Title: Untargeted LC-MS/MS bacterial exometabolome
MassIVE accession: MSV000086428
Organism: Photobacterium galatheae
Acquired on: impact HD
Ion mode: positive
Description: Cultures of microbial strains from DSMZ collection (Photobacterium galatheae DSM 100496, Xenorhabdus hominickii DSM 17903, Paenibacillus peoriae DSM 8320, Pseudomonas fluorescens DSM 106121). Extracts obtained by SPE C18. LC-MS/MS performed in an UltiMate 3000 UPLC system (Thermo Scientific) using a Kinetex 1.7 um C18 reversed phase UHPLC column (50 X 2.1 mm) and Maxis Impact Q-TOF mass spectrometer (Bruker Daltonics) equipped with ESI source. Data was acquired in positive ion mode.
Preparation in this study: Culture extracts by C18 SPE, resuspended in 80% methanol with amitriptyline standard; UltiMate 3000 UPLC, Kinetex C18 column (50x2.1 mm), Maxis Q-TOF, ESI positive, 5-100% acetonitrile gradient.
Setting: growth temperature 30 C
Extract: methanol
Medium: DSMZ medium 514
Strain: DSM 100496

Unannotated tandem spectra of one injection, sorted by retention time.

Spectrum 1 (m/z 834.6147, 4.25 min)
m/z (Th)	337.2404	355.2513	356.2551	357.2568	373.2633	374.2670	375.2705	391.2749	392.2778	426.3139	427.3177	431.2690	432.2728	449.2785
int	3	89	22	3	100	27	3	10	2	33	9	32	3	2

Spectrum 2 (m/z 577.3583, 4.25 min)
m/z (Th)	86.0490	120.0413	121.0452	132.0644	157.1016	185.0996	203.1124	214.0985	216.1123	233.1446	234.1265	235.1301	236.1297	262.1245	263.1275	264.1337	316.2062	355.2519	375.2182	376.2233	431.2713	446.2594	494.2752
int	16	71	6	3	18	14	20	2	5	3	100	15	3	100	17	3	4	5	23	6	2	2	3

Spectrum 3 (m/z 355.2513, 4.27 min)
m/z (Th)	95.0406	105.0278	107.0438	119.0458	131.0483	133.0641	135.0806	145.0664	147.0830	157.0685	159.0844	161.1008	169.0707	171.0852	183.0884	185.1031	199.1213	211.1229	213.1401	227.1553	239.1597	245.1323	247.1497	254.1822	259.1485	261.1657	273.1656	355.2523
int	15	23	30	33	17	32	13	41	41	20	36	17	14	11	11	23	27	27	33	13	15	17	16	15	11	15	13	100

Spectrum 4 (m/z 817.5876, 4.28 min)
m/z (Th)	337.2400	355.2515	356.2549	357.2572	373.2632	374.2670	375.2690
int	5	100	25	3	54	15	2

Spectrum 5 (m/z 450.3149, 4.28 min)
m/z (Th)	133.0645	135.0805	145.0669	147.0822	149.0984	158.0491	159.0834	161.0999	163.0807	175.1195	177.0977	187.1205	189.1364	199.1210	201.1373	211.1241	213.1398	215.1538	227.1560	229.1350	321.2439	337.2390	339.2558	340.2613	355.2522	412.2775	414.2926	415.2963
int	10	15	12	16	15	27	16	16	9	17	12	12	11	10	24	12	17	23	10	14	34	22	64	15	10	12	100	28

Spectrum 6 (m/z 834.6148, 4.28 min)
m/z (Th)	337.2388	355.2516	356.2551	357.2609	373.2627	374.2662	375.2645	391.2743	392.2768	414.2894	426.3134	427.3181	431.2694	432.2704	449.2791	470.2841	472.3004	506.2823
int	3	100	23	4	96	31	4	8	3	4	38	9	42	3	3	2	2	2

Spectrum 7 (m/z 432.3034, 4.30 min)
m/z (Th)	107.0440	109.0591	119.0460	121.0618	133.0648	135.0803	145.0661	147.0820	149.0982	158.0497	159.0833	161.1001	177.0986	201.1381	211.1228	213.1365	215.1540	225.1393	227.1574	229.1354	229.1708	231.1499	321.2440	322.2458	339.2556	340.2582	414.2912	415.2965
int	13	19	14	17	19	31	15	25	22	32	17	23	15	33	26	15	42	13	14	23	15	14	66	17	100	25	91	30

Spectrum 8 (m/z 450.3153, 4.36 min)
m/z (Th)	107.0434	121.0619	133.0643	135.0806	145.0657	147.0824	149.0985	158.0487	159.0847	161.1007	175.1175	177.0974	187.1199	201.1381	203.1167	211.1233	213.1393	215.1545	225.1400	227.1572	229.1355	229.1715	321.2433	322.2457	339.2555	340.2580	414.2924	415.2953
int	13	13	15	20	11	18	15	28	13	22	13	12	11	18	11	24	13	31	13	12	22	13	47	12	77	20	100	31

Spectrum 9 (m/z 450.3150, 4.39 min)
m/z (Th)	107.0441	121.0621	133.0639	135.0798	145.0669	147.0823	149.0987	158.0480	159.0850	161.1003	175.1190	177.0980	187.1207	201.1369	203.1172	211.1225	213.1382	215.1546	225.1401	227.1558	229.1355	229.1721	321.2435	322.2469	339.2553	340.2591	414.2919	415.2959
int	13	15	13	14	13	21	19	20	14	23	11	14	15	20	12	20	11	29	14	12	19	16	52	12	81	19	100	29

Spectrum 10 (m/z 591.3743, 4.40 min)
m/z (Th)	86.0488	120.0413	121.0443	125.0618	129.0655	132.0646	140.0305	157.1026	185.1014	203.1146	205.0161	228.1182	244.1459	248.1437	249.1475	250.1532	262.1621	276.1413	277.1460	290.1560	316.2121	317.1157	319.2048	337.0913	389.2335	390.2354	460.2707	494.2732
int	10	67	7	4	4	13	5	11	16	21	3	4	4	72	27	4	5	100	16	10	3	4	5	7	22	6	3	4

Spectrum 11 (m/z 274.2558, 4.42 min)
m/z (Th)	88.0302	95.0398	98.9315	106.0452	109.0581	116.9471	134.9620	139.9720	152.9720	166.9946	256.2423	274.2552
int	6	5	5	5	5	6	6	4	5	4	19	100

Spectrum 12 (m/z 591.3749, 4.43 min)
m/z (Th)	86.0478	120.0419	121.0429	129.0649	132.0628	157.1008	177.0996	185.0979	203.1122	244.1042	248.1436	249.1468	276.1417	277.1436	292.1013	337.0938	338.0971	389.2369	390.2349	549.2855
int	15	100	6	7	9	11	4	14	25	6	69	15	89	20	7	5	5	24	5	4

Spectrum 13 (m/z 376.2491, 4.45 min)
m/z (Th)	125.0330	126.0166	191.0909	208.1196	209.1036	210.1049	218.1040	219.0896	274.1724	275.1569	276.1618	292.1851	293.1714	294.1734	302.1708	303.1741	304.1782	343.2139	358.2352	359.2423	376.2495
int	2	2	1	4	16	3	8	2	1	8	1	27	14	3	27	4	1	1	3	1	100

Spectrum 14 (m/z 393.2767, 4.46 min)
m/z (Th)	209.1026	275.1571	292.1850	293.1706	302.1708	303.1747	376.2492	377.2523	378.2545
int	4	2	9	7	12	2	100	24	3

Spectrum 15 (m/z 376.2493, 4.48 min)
m/z (Th)	125.0329	126.0176	191.0909	208.1184	209.1042	210.1020	218.1037	219.1010	274.1776	275.1581	276.1589	292.1852	292.9722	293.1714	294.1729	302.1711	303.1754	304.1778	343.2132	358.2375	376.2495
int	3	2	1	5	14	2	6	1	1	11	1	33	1	13	3	29	5	1	2	3	100

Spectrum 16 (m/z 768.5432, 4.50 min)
m/z (Th)	376.2499	377.2521	393.2818	394.2599	398.2327	399.2357	765.4441
int	57	11	2	5	100	8	2

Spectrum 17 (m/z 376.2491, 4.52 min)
m/z (Th)	84.0335	125.0332	126.0151	191.0885	192.0730	208.1190	209.1036	210.1064	218.1044	219.0895	251.0497	274.1717	275.1557	276.1600	292.1851	292.9686	293.1691	294.1746	302.1697	303.1753	304.1730	343.2094	358.2395	376.2491
int	1	2	1	2	1	6	18	2	7	3	1	1	10	2	29	2	14	2	31	5	1	1	4	100

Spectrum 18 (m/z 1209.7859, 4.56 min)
m/z (Th)	86.0501	120.0414	185.1000	203.1134	262.1606	263.1634	290.1584	291.1617	292.1654	316.2080	317.2104	403.2506	404.2530	405.2597	474.2914	475.2946	587.3779	588.3859	605.3895	606.3920	649.3575
int	4	2	9	9	20	3	86	18	3	37	6	100	28	4	61	15	5	2	11	5	3

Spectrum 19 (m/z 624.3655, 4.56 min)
m/z (Th)	120.0411	185.0999	203.1124	262.1605	263.1642	290.1582	291.1618	316.2086	403.2504	404.2534	414.1915	443.2453	474.2919	514.2851	515.2885	527.2796	540.0013	543.2454	622.0289
int	4	5	3	13	3	26	5	4	13	4	2	3	5	38	7	3	5	6	100

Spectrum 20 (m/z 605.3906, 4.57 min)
m/z (Th)	86.0496	120.0414	121.0447	132.0652	157.1008	185.1002	203.1131	233.1429	244.1492	262.1607	263.1643	290.1584	291.1621	316.2085	403.2505	404.2535	474.2936
int	15	82	7	6	14	15	20	2	5	100	19	95	18	5	21	6	2

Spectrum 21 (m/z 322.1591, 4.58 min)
m/z (Th)	86.0501	120.0416	161.0286	175.0435	188.0563	215.0706	216.0916	220.0404	224.0780	236.0363	238.0556	239.0545	245.0407	246.0239	258.1111	259.0806	260.1096	261.1216	263.0513	264.0432	265.1210	272.1099	277.0874	281.0636	281.1165	308.1604	313.1069	322.1595
int	97	42	12	73	15	30	27	40	61	31	58	16	33	13	25	13	16	14	100	19	20	76	13	32	33	17	16	93

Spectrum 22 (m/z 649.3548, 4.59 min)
m/z (Th)	176.0366	247.0831	251.0552	337.0913	338.0977	338.2488	360.1754	364.1516	368.1866	369.1861	397.2402	437.1924	438.1931	468.2795	487.2464	505.2611	506.2595	507.2760	547.2670	548.2700	549.2642	550.2693	551.2669	589.3002	631.3503	632.3496	647.3331	649.3555
int	5	3	2	9	2	2	2	5	4	1	1	2	1	2	1	11	2	1	4	1	33	9	1	1	2	1	1	100

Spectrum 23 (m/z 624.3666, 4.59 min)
m/z (Th)	120.0417	185.1001	262.1606	290.1583	291.1620	316.2100	403.2501	404.2544	474.2914	514.2853	515.2896	540.0035	543.2448	558.0154	622.0293
int	2	3	8	16	3	3	8	2	3	24	4	7	3	2	100

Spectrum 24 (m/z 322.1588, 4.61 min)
m/z (Th)	86.0502	91.0075	104.9500	120.0426	133.9790	147.0086	175.0403	202.0271	203.0726	211.0710	215.0700	216.0899	218.0226	220.0406	224.0712	236.0372	238.0513	245.0392	258.1096	261.1163	263.0511	264.0406	265.1187	272.1121	277.0891	281.0630	281.1178	322.1591
int	70	16	16	26	11	19	28	14	13	13	23	22	13	21	13	31	80	27	22	19	100	16	15	26	16	43	24	47

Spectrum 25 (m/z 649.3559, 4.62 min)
m/z (Th)	176.0357	247.0866	251.0583	333.1916	337.0909	337.2208	338.0959	360.1736	364.1480	368.1836	437.1888	438.1925	468.2750	487.2531	496.2771	505.2577	506.2579	547.2629	548.2731	549.2661	550.2615	551.2542	567.3140	568.3206	589.2888	631.3255	632.3488	649.3561
int	8	2	2	2	33	2	7	2	4	6	8	2	5	3	3	9	2	3	2	20	9	3	4	2	2	3	4	100

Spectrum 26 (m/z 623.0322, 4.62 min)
m/z (Th)	120.0420	262.1619	289.9270	290.1586	331.9398	351.9492	393.9607	403.2486	413.9687	415.9643	443.2451	455.9819	457.9803	475.9882	477.9832	514.2863	540.0029	541.0052	558.0153	623.0322
int	8	10	5	13	8	5	13	5	11	9	4	12	4	18	28	36	78	11	30	100

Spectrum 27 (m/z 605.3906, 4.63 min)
m/z (Th)	86.0492	120.0413	121.0448	132.0647	136.0378	157.1006	185.1002	203.1146	204.1173	233.1446	244.1494	260.1457	262.1607	263.1648	264.1685	278.1575	288.1412	290.1585	291.1629	306.1556	316.2089	403.2506	404.2521	474.2924
int	13	80	7	8	3	18	19	18	3	2	4	4	100	18	3	3	3	81	20	3	5	19	6	2

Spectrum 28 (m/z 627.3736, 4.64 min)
m/z (Th)	86.0489	120.0415	262.1597	329.1749	330.1601	338.1926	343.1445	397.2352	414.1912	443.2460	444.2511	468.2724	496.2725	497.2596	509.2635	512.2716	513.2952	514.2847	515.2909	516.2953	527.2868	542.0128	624.0329	624.3447	625.0396	625.3569	627.3734
int	2	3	1	1	1	1	1	3	5	7	2	3	2	1	1	4	2	44	12	2	2	1	9	1	2	18	100

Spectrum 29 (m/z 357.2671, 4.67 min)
m/z (Th)	81.0217	91.0076	95.0411	105.0288	107.0428	109.0593	119.0468	121.0629	133.0635	135.0802	147.0824	149.0980	159.0849	161.1012	163.1162	173.1020	175.1176	177.0998	187.1194	189.1352	193.0957	195.1109	201.1374	215.1542	229.1363	247.1471	275.1825	357.2682
int	23	16	36	20	43	54	31	39	49	100	51	58	31	83	18	16	40	20	23	23	17	32	30	51	17	33	22	89

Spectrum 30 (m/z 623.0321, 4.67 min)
m/z (Th)	120.0408	276.1766	289.9256	331.9409	351.9487	353.9429	393.9604	413.9681	415.9652	455.9799	457.9779	475.9878	477.9837	478.9829	540.0034	541.0060	558.0132	623.0322
int	5	4	4	6	5	4	17	11	11	14	5	18	30	4	75	7	24	100

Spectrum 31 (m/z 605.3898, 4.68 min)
m/z (Th)	86.0490	120.0416	121.0487	132.0640	136.0391	142.0869	157.1003	184.0684	185.0993	203.1152	211.1217	244.1481	260.1454	261.1454	262.1601	263.1604	275.1506	288.1429	290.1568	291.1671	305.1731	306.1532	403.2542	419.2498	446.2953	462.2964	527.2374	603.3724
int	28	85	8	20	19	8	25	9	30	19	8	23	13	9	88	22	6	14	100	7	10	10	15	9	9	13	9	11

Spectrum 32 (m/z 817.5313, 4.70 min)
m/z (Th)	86.0497	187.1149	215.1146	245.1644	254.0929	256.2082	272.1053	284.1436	284.2042	285.2095	290.1200	346.2195	367.2482	385.1998	385.2592	403.2097	428.2310	433.2578	436.2722	454.2816	534.3098	537.3236	538.3290	555.3402	556.3355	650.4094	668.4265	686.4313
int	17	18	20	29	16	68	38	25	100	15	16	15	42	17	38	15	20	17	14	38	46	36	16	36	16	17	24	15

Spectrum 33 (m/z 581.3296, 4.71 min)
m/z (Th)	284.1069	338.1921	351.1935	397.2010	398.2028	422.2335	423.2361	450.2306	467.2574	468.2411	469.2454	470.2466	511.2482	581.3298
int	1	1	2	5	1	2	1	1	1	24	6	1	1	100

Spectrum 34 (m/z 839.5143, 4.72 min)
m/z (Th)	86.0504	216.0410	280.2458	308.1416	311.2429	312.2466	357.2686	391.2135	411.1878	414.2923	418.2544	429.2009	430.2044	434.2609	452.2710	453.2736	465.2331	559.3380	581.3306	582.3342	583.3401	726.4302	727.4305	821.5101	837.4612	839.5176
int	3	4	7	3	100	7	2	8	6	4	2	10	2	14	67	4	2	2	55	20	2	5	3	2	5	97

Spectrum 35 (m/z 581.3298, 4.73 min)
m/z (Th)	284.1081	338.1926	351.1924	397.2003	398.2029	422.2335	450.2310	467.2556	468.2414	469.2443	470.2462	511.2500	581.3300
int	1	1	2	7	2	2	1	1	29	8	1	1	100

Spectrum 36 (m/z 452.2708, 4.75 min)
m/z (Th)	81.0221	109.0613	121.0621	135.0782	149.0982	154.9789	161.0976	172.9930	216.0377	219.1874	237.2002	280.2451	281.2513	311.2433	312.2473	313.2477	357.2697	358.2758
int	4	2	3	5	4	5	3	2	3	3	4	17	3	100	19	6	11	2

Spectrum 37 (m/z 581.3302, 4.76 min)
m/z (Th)	266.0950	284.1085	351.1929	397.2004	398.1585	398.2035	422.2334	450.2294	467.2581	468.2413	469.2447	470.2469	511.2513	581.3299
int	1	1	3	8	1	2	2	1	1	32	9	1	1	100

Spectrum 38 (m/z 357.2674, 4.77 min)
m/z (Th)	81.0214	93.0238	95.0406	105.0268	107.0434	109.0597	119.0459	121.0614	133.0640	135.0800	145.0681	147.0822	149.0992	159.0847	161.1007	163.1178	175.1188	187.1215	195.1111	201.1378	211.1230	215.1552	221.1314	243.1904	247.1483	261.1658	275.1831	357.2674
int	21	31	34	26	52	40	43	53	54	58	20	69	48	29	49	22	29	28	17	37	28	62	19	18	55	17	21	100

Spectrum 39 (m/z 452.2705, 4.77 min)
m/z (Th)	81.0227	83.0366	95.0405	109.0607	123.0802	154.9774	163.1178	219.1876	237.1981	280.2448	281.2495	311.2427	312.2469	313.2484	357.2705
int	2	3	3	3	3	5	3	2	3	20	5	100	21	3	5

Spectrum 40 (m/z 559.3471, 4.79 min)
m/z (Th)	86.0496	120.0414	132.0653	146.0616	157.1005	185.1003	188.1156	203.1134	216.1140	217.1175	234.1267	235.1306	244.1120	259.1609	260.1639	262.1244	263.1277	287.1588	305.1712	329.2101	347.2211	357.2048	375.2178	376.2229	418.2612	419.2669	446.2586	531.3517
int	23	52	6	9	16	14	12	6	41	8	66	11	21	25	5	100	18	16	8	6	13	5	52	11	24	8	18	9

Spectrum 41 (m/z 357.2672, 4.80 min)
m/z (Th)	95.0405	105.0274	107.0423	109.0594	119.0462	121.0615	133.0633	135.0802	145.0652	147.0818	149.0991	159.0851	161.1005	163.1167	175.1171	187.1201	189.1362	201.1348	211.1243	215.1542	221.1286	229.1730	235.1471	243.1921	247.1471	261.1662	275.1829	357.2677
int	42	31	42	48	62	46	53	83	25	62	60	20	49	28	37	26	24	23	26	53	28	21	20	21	51	22	26	100

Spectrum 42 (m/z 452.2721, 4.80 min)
m/z (Th)	62.0060	81.0216	95.0416	107.0436	109.0598	111.0776	121.0627	123.0792	135.0778	137.0983	149.0996	154.9769	172.9899	213.1415	215.1557	219.1866	237.1998	280.2446	281.2487	311.2436	312.2468	333.2125	353.1482	357.2676	365.3105	414.2915	415.2747	449.2506
int	2	4	7	5	2	3	5	8	5	4	5	9	6	2	2	4	5	11	5	100	23	2	2	9	6	4	3	2

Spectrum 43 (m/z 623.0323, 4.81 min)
m/z (Th)	289.9262	331.9388	351.9478	353.9427	393.9612	413.9670	415.9622	455.9791	457.9764	475.9889	477.9844	478.9857	540.0035	541.0068	558.0124	623.0323
int	5	5	6	5	14	10	8	10	5	14	24	4	70	8	26	100

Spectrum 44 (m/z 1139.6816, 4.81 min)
m/z (Th)	123.0380	396.0966	581.3329	582.3330	583.3303
int	5	4	100	36	12

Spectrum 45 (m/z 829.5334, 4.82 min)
m/z (Th)	86.0496	187.1160	215.1142	240.0755	245.1645	258.0892	276.1008	282.2253	283.2291	284.1440	310.2221	311.2279	346.2212	371.1815	379.2489	389.1941	397.2610	433.2595	448.2748	466.2847	520.2946	521.2980	549.3265	567.3376	568.3394	585.3481	680.4246	698.4372
int	25	18	22	12	30	54	22	72	13	18	100	19	20	19	31	20	40	28	14	26	45	12	27	49	15	16	24	16

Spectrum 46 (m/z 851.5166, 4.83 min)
m/z (Th)	398.2622	581.3268	697.3778	720.4199	738.4282	739.4344	740.4304	833.5089	834.5096	851.5156
int	1	1	1	1	5	3	1	1	1	100

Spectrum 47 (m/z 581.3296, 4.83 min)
m/z (Th)	120.0417	275.1415	284.1071	351.1962	352.1963	378.1907	397.1976	398.2081	422.2310	434.2291	437.2528	438.2686	447.1741	448.1668	467.2570	468.2417	469.2458	521.2181	535.3171	563.3183	581.3298
int	1	1	3	2	1	1	8	2	2	2	2	2	3	1	3	34	9	1	2	2	100

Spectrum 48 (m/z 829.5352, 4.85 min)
m/z (Th)	86.0490	187.1159	215.1144	245.1637	258.0883	270.2201	272.1052	276.1001	282.2251	284.1417	298.2228	310.2233	311.2253	346.2203	371.1797	379.2495	389.1924	393.2626	397.2589	433.2589	466.2836	520.2953	534.3074	549.3249	567.3361	569.3488	585.3456	680.4232
int	24	20	16	35	41	12	15	21	69	17	17	100	21	22	18	13	16	14	23	23	15	34	13	29	39	13	14	22

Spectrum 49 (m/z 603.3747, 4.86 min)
m/z (Th)	86.0496	120.0411	121.0448	125.0589	155.0857	173.0986	188.1138	201.0978	219.1098	244.1478	262.1608	263.1629	272.1464	275.1582	290.1587	291.1617	303.1540	314.1915	321.1681	375.2538	403.2514	444.2787	462.2917	472.2772	473.2826	490.2861	575.3853	585.3687
int	20	60	12	11	9	20	9	23	17	55	84	11	32	14	100	19	21	10	16	11	17	14	23	28	8	14	11	9

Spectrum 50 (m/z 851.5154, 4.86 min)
m/z (Th)	171.0477	310.2154	346.2215	595.3478	625.3443	635.3106	692.4320	694.4205	697.3712	711.3904	734.4348	735.4550	736.4317	738.4254	739.4289	740.4404	741.4587	777.4540	807.4691	826.4723	833.5104	835.4938	847.5207	848.5276	849.4579	849.5299	851.5142
int	1	1	1	1	1	1	1	1	1	1	1	1	1	6	3	3	2	1	1	1	2	1	5	12	1	4	100

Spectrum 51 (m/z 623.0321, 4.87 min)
m/z (Th)	289.9245	331.9418	351.9476	393.9595	413.9659	415.9645	455.9808	457.9765	475.9886	477.9840	478.9822	512.2701	540.0027	541.0040	558.0154	623.0320
int	5	5	7	15	12	10	12	4	18	34	4	13	83	8	28	100
